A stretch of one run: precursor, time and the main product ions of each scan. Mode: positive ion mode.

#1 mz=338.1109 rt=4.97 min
192.9516;16, 196.0210;15, 196.0385;14, 200.9789;17, 205.1161;13, 223.1315;14, 245.0544;26, 259.1732;16
271.1307;14, 273.1229;23, 299.0090;18, 301.1781;15, 303.1989;16, 310.9118;17, 312.9489;16, 314.0643;22
328.9450;16, 338.1125;100

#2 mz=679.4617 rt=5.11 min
113.9607;4, 125.0313;3, 133.0844;3, 298.9553;3, 416.0971;4, 457.2564;3, 462.5677;3, 547.2388;3
549.9911;3, 583.2362;3, 593.2791;4, 596.3262;4, 617.9434;4, 626.4872;4, 632.3728;4, 656.7404;3
677.4138;3, 679.4670;100

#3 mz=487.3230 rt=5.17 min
112.1197;8, 177.0162;7, 204.0968;7, 219.0839;6, 240.9839;7, 280.0068;6, 299.2680;10, 300.1356;7
300.2751;10, 323.9221;9, 372.8748;6, 372.9742;7, 401.9675;6, 414.8589;7, 437.0259;6, 450.9910;7
485.2665;7, 487.3260;100

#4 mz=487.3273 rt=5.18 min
157.0086;7, 319.9677;6, 349.0582;6, 357.2323;9, 364.0568;6, 388.0900;6, 398.3933;7, 404.8926;6
417.0023;8, 419.1853;9, 426.8175;8, 443.4669;6, 444.4995;6, 445.2749;11, 448.0540;6, 463.1747;8
474.2947;6, 487.3253;100

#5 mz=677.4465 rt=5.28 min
99.9909;8, 174.1364;10, 180.9954;10, 195.0028;9, 223.1274;8, 232.8834;8, 382.0435;9, 382.2477;8
426.8744;9, 429.0214;8, 435.9755;8, 483.3310;10, 496.8339;8, 568.1021;8, 577.7571;11, 596.9859;8
635.9811;8, 677.4430;100

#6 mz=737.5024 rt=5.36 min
161.0958;10, 216.0089;8, 237.1891;8, 312.9358;10, 359.0799;10, 384.9942;8, 423.1592;8, 455.0248;7
467.0050;8, 565.1735;7, 566.7897;7, 686.5146;10, 688.9522;8, 690.6868;8, 696.2871;11, 710.4936;10
712.0037;8, 737.5059;100

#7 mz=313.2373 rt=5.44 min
149.0601;44, 155.1447;5, 173.1448;5, 177.1685;5, 198.0186;7, 201.1639;4, 203.0488;7, 208.9781;4
242.9643;5, 270.9497;6, 272.8741;5, 273.1199;5, 277.2146;4, 279.2037;4, 284.9789;5, 299.8011;7
313.2340;100

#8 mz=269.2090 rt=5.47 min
81.0690;7, 136.9283;8, 141.0527;8, 144.0977;5, 149.1328;8, 185.0096;7, 187.9108;7, 199.9407;7
229.0077;7, 230.0960;11, 236.9680;11, 246.0708;8, 251.0683;7, 251.2032;10, 260.1309;6, 261.9020;7
263.0857;8, 269.2116;100

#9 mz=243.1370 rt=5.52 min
135.9899;8, 138.9192;6, 158.9276;6, 162.1131;5, 165.0335;7, 172.9427;5, 177.0203;6, 178.9675;7
185.0926;6, 193.0402;5, 199.0416;6, 199.9968;8, 227.9761;10, 232.0964;9, 243.1387;100

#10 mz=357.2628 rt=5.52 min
106.0353;6, 139.0716;4, 152.9317;5, 161.9635;4, 236.9929;5, 257.0222;5, 273.8769;6, 278.0276;5
288.9173;4, 297.8373;4, 314.9633;7, 339.8661;4, 341.2607;4, 351.8490;5, 355.3059;5, 357.2624;100

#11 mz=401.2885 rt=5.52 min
95.0816;8, 138.0403;9, 144.0640;6, 185.0382;8, 188.9169;6, 217.1276;6, 241.1734;9, 245.9430;7
275.9341;7, 289.9349;6, 296.1234;7, 306.0714;9, 326.0756;6, 340.1391;10, 379.0240;9, 386.8954;6
399.3029;9, 401.2871;100

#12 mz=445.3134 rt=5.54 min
79.0583;13, 122.0278;9, 167.0221;9, 193.9626;8, 197.1087;9, 270.8727;9, 312.2241;9, 323.0251;10
360.8417;7, 390.0674;14, 394.0137;8, 397.0142;15, 418.8213;9, 427.8579;9, 437.1951;9, 439.0148;9
443.2144;7, 445.3128;100

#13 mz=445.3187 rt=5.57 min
99.9714;8, 159.0090;8, 169.1259;9, 175.1084;8, 192.0871;8, 265.0047;8, 303.1800;7, 311.1289;9
326.8849;8, 328.2457;8, 330.1242;8, 336.1124;10, 362.8336;10, 378.0836;7, 383.0287;8, 393.9758;9
419.1709;12, 445.3168;100

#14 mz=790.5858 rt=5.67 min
175.1343;43, 184.0742;71, 226.9746;23, 319.9955;23, 362.9804;23, 373.8910;22, 441.1085;26, 465.9489;30
470.0102;28, 514.5544;37, 536.5031;26, 586.0146;30, 610.9863;26, 703.4382;23, 773.4637;23, 774.5881;31
788.6683;28, 790.5778;100

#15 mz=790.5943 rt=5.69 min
115.0383;37, 172.0350;34, 175.1307;38, 184.0721;76, 240.9023;31, 341.2276;24, 360.9677;32, 400.7591;43
503.3447;24, 517.4800;26, 549.0152;25, 550.3849;26, 643.2535;27, 678.9737;26, 743.2975;27, 768.5779;28
788.6639;29, 790.5896;100

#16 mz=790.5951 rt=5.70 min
86.0950;21, 117.0912;17, 179.0162;22, 186.0936;18, 349.2635;23, 409.4854;21, 412.8189;25, 423.0182;25
425.8740;19, 487.9524;26, 539.0689;17, 640.4769;17, 666.9455;18, 684.6338;18, 690.8245;25, 772.1844;22
787.0074;26, 790.5876;100

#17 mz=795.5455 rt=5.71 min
80.9476;2, 184.0764;2, 292.9006;2, 336.9835;2, 341.9067;2, 415.1541;2, 438.8919;2, 465.0916;2
519.5207;3, 527.1096;2, 657.1724;3, 683.0002;2, 688.7440;2, 690.9784;2, 710.2568;2, 725.3720;2
749.8454;2, 795.5474;100

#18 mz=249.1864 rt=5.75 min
127.1144;3, 156.9832;5, 193.1206;12, 197.8691;3, 221.9353;4, 224.9730;6, 226.9879;3, 228.9541;5
237.0220;5, 237.1070;5, 247.1651;3, 249.1882;100

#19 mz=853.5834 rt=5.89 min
102.1012;10, 211.0991;10, 220.0553;13, 299.8784;7, 317.0679;8, 433.8991;8, 514.4604;8, 526.1944;8
555.1372;7, 686.9843;8, 693.6548;7, 767.0134;8, 783.3361;7, 808.9027;10, 823.9741;8, 841.6989;10
851.6315;10, 853.5775;100

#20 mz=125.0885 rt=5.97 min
84.9610;96, 108.0448;21, 120.9836;15, 125.0849;100

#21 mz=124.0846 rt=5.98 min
84.9599;9, 99.9457;12, 107.0627;5, 124.0870;100

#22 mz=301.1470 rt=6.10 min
97.1022;78, 199.9005;62, 221.2347;69, 228.9759;72, 243.2041;66, 244.9003;69, 258.2815;72, 260.0005;84
261.9734;75, 263.0331;69, 263.2325;72, 271.0926;69, 272.1006;97, 274.9919;78, 281.2440;100, 286.1304;62
286.9711;75, 299.2386;72

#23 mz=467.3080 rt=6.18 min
99.0807;6, 142.0271;7, 162.1205;7, 170.8625;10, 175.1341;7, 208.9300;6, 233.1832;6, 262.9682;6
300.0587;6, 350.1598;8, 413.1589;8, 415.0333;8, 425.1928;7, 439.2254;7, 446.9571;6, 456.8372;10
461.9930;7, 467.3136;100

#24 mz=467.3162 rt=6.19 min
80.9470;9, 155.0114;25, 173.0833;7, 190.0284;8, 231.0469;7, 236.9394;7, 287.9465;7, 313.9596;7
320.0197;7, 323.0427;7, 325.8883;7, 337.1096;8, 368.9622;7, 422.0351;10, 436.4898;8, 443.4568;8
449.1484;8, 467.3136;100

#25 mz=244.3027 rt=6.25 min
125.0384;18, 182.1081;21, 184.1235;26, 212.1262;25, 221.9218;25, 223.1557;17, 226.1750;31, 242.2877;100

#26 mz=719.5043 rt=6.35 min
133.0886;75, 177.0193;72, 268.9602;72, 277.8069;78, 280.9052;75, 282.2802;100, 329.2233;81, 381.9076;66
389.0352;81, 478.1822;100, 502.2280;78, 531.8936;69, 592.5500;66, 627.0562;62, 653.0019;97, 653.1880;72
688.2266;66, 694.8560;81

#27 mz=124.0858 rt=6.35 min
74.9342;10, 83.0630;24, 84.9590;5, 106.0242;7, 124.0878;100

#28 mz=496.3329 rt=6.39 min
81.0303;15, 85.1013;8, 120.9854;8, 141.0017;7, 166.0605;7, 199.1013;6, 225.7618;12, 227.2103;6
229.0832;9, 244.1689;13, 299.0136;7, 313.2811;11, 313.3035;8, 323.1168;7, 393.2452;10, 457.9816;10
493.8358;11, 496.3322;100

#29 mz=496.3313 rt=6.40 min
121.0853;6, 135.0010;6, 184.0722;8, 186.1238;5, 195.1369;5, 198.0789;5, 245.0740;6, 250.9242;6
322.0279;6, 385.8058;5, 423.0749;5, 428.3434;5, 436.2580;4, 447.2987;6, 493.3017;5, 494.2586;4
494.6603;5, 496.3324;100

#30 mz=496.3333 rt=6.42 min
86.0995;6, 109.1010;8, 150.8966;6, 155.0122;6, 213.1331;7, 215.0297;9, 216.9248;6, 288.9081;6
313.2781;18, 340.3565;12, 340.8556;7, 401.0460;7, 437.2175;7, 445.6884;6, 473.0896;7, 476.1743;6
493.8033;7, 496.3371;100

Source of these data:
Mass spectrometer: impact
Run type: blank
Method: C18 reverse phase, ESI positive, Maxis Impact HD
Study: Malawi Legume Study
Accession: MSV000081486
